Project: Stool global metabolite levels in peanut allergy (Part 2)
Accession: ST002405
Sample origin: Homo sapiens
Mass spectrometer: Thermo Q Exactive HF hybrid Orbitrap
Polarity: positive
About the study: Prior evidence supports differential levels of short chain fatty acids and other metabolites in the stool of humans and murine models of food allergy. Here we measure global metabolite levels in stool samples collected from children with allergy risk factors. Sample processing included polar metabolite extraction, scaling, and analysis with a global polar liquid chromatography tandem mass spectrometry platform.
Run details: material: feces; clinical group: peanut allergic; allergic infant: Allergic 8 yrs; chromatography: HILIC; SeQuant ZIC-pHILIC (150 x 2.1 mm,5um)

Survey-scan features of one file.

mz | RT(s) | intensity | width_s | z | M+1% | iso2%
325.152 | 532 | 1.7e5 | 9 | - | - | -
308.133 | 532 | 1.6e5 | 41 | - | - | -
287.125 | 532 | 1.3e5 | 39 | - | - | -
189.124 | 533 | 5.8e5 | 15 | - | - | -
202.108 | 533 | 5.6e5 | 11 | - | - | -
258.098 | 533 | 5.0e5 | 20 | 1 | 16 | -
173.093 | 533 | 4.2e5 | 22 | - | - | -
86.061 | 533 | 4.2e5 | 10 | - | - | -
262.130 | 533 | 3.5e5 | 35 | - | - | -
221.128 | 533 | 3.4e5 | 15 | - | - | -
255.133 | 533 | 3.1e5 | 19 | - | - | -
220.118 | 533 | 3.0e5 | 14 | - | - | -
255.109 | 533 | 3.0e5 | 12 | - | - | -
274.138 | 533 | 2.9e5 | 40 | - | - | -
285.154 | 533 | 2.5e5 | 15 | - | - | -
144.066 | 533 | 2.4e5 | 10 | - | - | -
304.141 | 533 | 2.2e5 | 31 | - | - | -
178.108 | 533 | 1.8e5 | 9 | - | - | -
385.195 | 533 | 1.7e5 | 20 | - | - | -
245.160 | 535 | 8.1e5 | 20 | - | - | -
276.157 | 535 | 7.1e5 | 17 | - | - | -
225.087 | 535 | 3.4e5 | 11 | - | - | -
327.165 | 535 | 2.6e5 | 38 | - | - | -
232.155 | 535 | 2.0e5 | 22 | - | - | -
297.157 | 535 | 1.6e5 | 17 | - | - | -
296.167 | 536 | 9.0e5 | 14 | 1 | 13 | -
245.162 | 536 | 8.2e5 | 17 | - | - | -
258.096 | 536 | 6.9e5 | 17 | - | - | -
243.133 | 536 | 6.3e5 | 19 | - | - | -
231.105 | 536 | 3.5e5 | 17 | - | - | -
327.168 | 536 | 2.9e5 | 37 | - | - | -
139.018 | 536 | 2.2e5 | 33 | - | - | -
218.139 | 536 | 2.0e5 | 11 | - | - | -
232.153 | 536 | 2.0e5 | 20 | - | - | -
273.143 | 536 | 1.9e5 | 28 | - | - | -
130.440 | 536 | 1.9e5 | 14 | - | - | -
248.610 | 536 | 1.8e5 | 19 | - | - | -
288.204 | 536 | 1.6e5 | 20 | - | - | -
213.123 | 536 | 1.4e5 | 15 | - | - | -
130.060 | 537 | 8.5e5 | 20 | - | - | -
126.055 | 537 | 5.7e5 | 25 | - | - | -
184.072 | 537 | 5.4e5 | 14 | - | - | -
242.103 | 537 | 4.5e5 | 31 | - | - | -
313.174 | 537 | 4.3e5 | 25 | 1 | 25 | -
282.135 | 537 | 3.9e5 | 19 | - | - | -
297.154 | 537 | 2.8e5 | 14 | - | - | -
267.135 | 537 | 2.7e5 | 28 | - | - | -
225.088 | 537 | 2.5e5 | 12 | - | - | -
304.137 | 537 | 2.3e5 | 31 | - | - | -
241.128 | 537 | 2.3e5 | 12 | - | - | -
172.108 | 537 | 2.1e5 | 10 | - | - | -
144.983 | 537 | 2.0e5 | 12 | - | - | -
241.117 | 537 | 2.0e5 | 31 | - | - | -
238.107 | 537 | 1.8e5 | 20 | - | - | -
370.148 | 537 | 1.6e5 | 11 | - | - | -
287.162 | 537 | 1.6e5 | 8 | - | - | -
269.115 | 537 | 1.5e5 | 17 | - | - | -
202.119 | 537 | 1.5e5 | 11 | - | - | -
372.188 | 537 | 1.4e5 | 11 | - | - | -
297.146 | 537 | 1.4e5 | 15 | - | - | -
299.162 | 537 | 1.3e5 | 11 | - | - | -
180.069 | 537 | 1.3e5 | 19 | - | - | -
351.175 | 539 | 8.1e5 | 14 | 1 | 17 | -
351.178 | 539 | 6.9e5 | 17 | 1 | 20 | -
265.156 | 539 | 5.1e5 | 19 | 1 | 20 | -
322.151 | 539 | 3.2e5 | 26 | - | - | -
180.070 | 539 | 2.1e5 | 9 | - | - | -
216.124 | 539 | 1.9e5 | 30 | - | - | -
232.130 | 539 | 1.3e5 | 12 | - | - | -
336.164 | 539 | 1.3e5 | 23 | - | - | -
265.153 | 541 | 4.9e5 | 17 | 1 | 21 | -
282.132 | 541 | 4.7e5 | 16 | - | - | -
113.035 | 541 | 4.5e5 | 16 | - | - | -
313.177 | 541 | 4.2e5 | 26 | - | - | -
267.133 | 541 | 3.9e5 | 20 | - | - | -
215.104 | 541 | 3.6e5 | 22 | - | - | -
135.102 | 541 | 3.6e5 | 30 | - | - | -
118.072 | 541 | 3.2e5 | 13 | - | - | -
127.123 | 541 | 2.7e5 | 11 | - | - | -
223.101 | 541 | 2.5e5 | 16 | - | - | -
197.093 | 541 | 2.2e5 | 15 | - | - | -
238.108 | 541 | 2.1e5 | 11 | - | - | -
129.735 | 541 | 1.9e5 | 15 | - | - | -
287.159 | 541 | 1.9e5 | 16 | - | - | -
288.202 | 541 | 1.6e5 | 28 | - | - | -
232.128 | 541 | 1.4e5 | 12 | - | - | -
339.175 | 542 | 6.7e5 | 20 | 1 | 20 | -
131.084 | 542 | 4.8e5 | 12 | - | - | -
315.190 | 542 | 2.5e5 | 22 | - | - | -
302.136 | 542 | 2.2e5 | 14 | - | - | -
130.033 | 542 | 2.2e5 | 14 | - | - | -
130.102 | 542 | 2.1e5 | 12 | - | - | -
118.071 | 542 | 2.1e5 | 10 | - | - | -
345.204 | 542 | 1.9e5 | 24 | - | - | -
230.064 | 542 | 1.6e5 | 16 | - | - | -
200.104 | 544 | 8.6e5 | 8 | 1 | 15 | -
126.055 | 544 | 3.9e5 | 11 | - | - | -
301.177 | 544 | 3.8e5 | 14 | - | - | -
130.140 | 544 | 2.1e5 | 19 | - | - | -
183.077 | 544 | 2.0e5 | 5 | - | - | -
